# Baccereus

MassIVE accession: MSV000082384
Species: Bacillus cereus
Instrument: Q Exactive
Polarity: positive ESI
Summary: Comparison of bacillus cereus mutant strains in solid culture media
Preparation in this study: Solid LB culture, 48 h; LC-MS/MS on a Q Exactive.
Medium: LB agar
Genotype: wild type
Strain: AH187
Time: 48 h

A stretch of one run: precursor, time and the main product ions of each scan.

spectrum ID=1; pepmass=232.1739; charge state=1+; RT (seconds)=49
mass/charge	rel. int.
86.097	10000
87.100	7822
232.174	1015
186.169	425
118.086	293
133.105	213
119.090	193
132.102	176
END

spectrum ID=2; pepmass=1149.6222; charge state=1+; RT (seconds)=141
mass/charge	rel. int.
245.113	10000
489.235	2751
217.134	2209
659.340	934
415.234	729
268.166	611
387.239	395
120.081	288
171.113	261
392.183	245
229.155	217
169.098	213
273.159	213
143.118	168
148.060	154
316.165	140
115.087	120
141.103	119
END

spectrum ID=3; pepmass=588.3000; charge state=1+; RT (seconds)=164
mass/charge	rel. int.
229.155	10000
344.182	2688
104.053	1881
227.103	1810
229.121	1342
199.108	1232
86.097	1157
217.134	882
360.196	854
183.113	572
183.149	544
201.124	462
588.306	309
326.172	295
245.132	267
120.081	213
201.106	189
266.150	186
END

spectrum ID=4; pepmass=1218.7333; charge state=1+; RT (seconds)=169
mass/charge	rel. int.
229.155	10000
689.435	4944
251.150	4778
223.156	3831
110.071	3760
439.291	1681
183.149	1299
178.134	1272
461.288	976
211.144	844
364.235	812
138.066	417
166.061	416
206.129	406
234.123	358
86.097	293
574.372	199
342.239	160
END

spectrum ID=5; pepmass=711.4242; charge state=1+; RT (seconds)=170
mass/charge	rel. int.
711.417	10000
598.333	2915
455.274	1422
501.281	956
229.155	831
388.197	575
86.097	453
461.274	397
348.192	319
132.054	165
183.149	163
614.359	124
244.129	112
568.359	111
136.076	98
110.071	92
230.158	91
120.081	87
END

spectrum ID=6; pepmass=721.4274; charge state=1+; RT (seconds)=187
mass/charge	rel. int.
229.155	10000
183.149	2969
320.161	1804
380.194	1068
439.292	1006
211.144	929
195.113	599
283.140	594
465.284	542
265.129	452
237.136	396
255.145	381
86.097	375
360.193	352
433.245	338
263.139	311
152.045	299
493.276	285
END

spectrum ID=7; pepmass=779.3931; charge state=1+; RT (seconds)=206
mass/charge	rel. int.
779.396	10000
229.156	3635
632.326	2386
255.112	2056
532.309	1888
183.150	1581
256.117	1118
283.108	906
679.372	896
227.118	889
576.287	551
86.097	505
724.352	495
184.073	474
464.260	469
234.047	456
END

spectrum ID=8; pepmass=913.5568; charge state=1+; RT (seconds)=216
mass/charge	rel. int.
110.071	10000
362.183	9229
229.155	6211
334.186	2539
475.269	2245
685.399	1661
913.547	709
447.271	683
183.149	609
430.693	344
829.234	336
251.758	333
211.144	332
712.819	331
341.887	307
159.900	279
END

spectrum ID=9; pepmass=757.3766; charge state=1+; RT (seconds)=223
mass/charge	rel. int.
184.074	10000
86.097	1768
344.181	1725
227.103	1215
185.077	818
229.155	793
199.108	692
183.149	601
211.145	543
267.136	452
108.094	450
750.586	439
217.133	403
229.117	392
723.998	384
212.143	363
273.782	349
154.989	338
END

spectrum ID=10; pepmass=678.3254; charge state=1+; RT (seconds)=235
mass/charge	rel. int.
325.129	10000
183.149	5835
353.124	5479
211.144	5103
258.051	2578
116.071	1863
326.208	1685
450.177	1378
230.056	1085
229.155	444
86.097	243
629.219	206
205.925	164
END

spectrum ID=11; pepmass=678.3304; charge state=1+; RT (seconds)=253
mass/charge	rel. int.
325.129	10000
183.149	8481
211.144	7012
258.051	6333
353.125	4722
116.071	2905
326.207	1907
450.179	1315
229.155	481
269.068	216
86.097	205
95.013	171
257.065	137
141.121	131
434.227	118
516.401	114
267.744	106
353.169	105
END

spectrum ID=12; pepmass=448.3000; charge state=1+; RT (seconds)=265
mass/charge	rel. int.
186.149	10000
214.143	3589
86.097	2418
328.210	1688
407.149	904
172.952	468
283.698	260
90.050	215
214.750	215
END
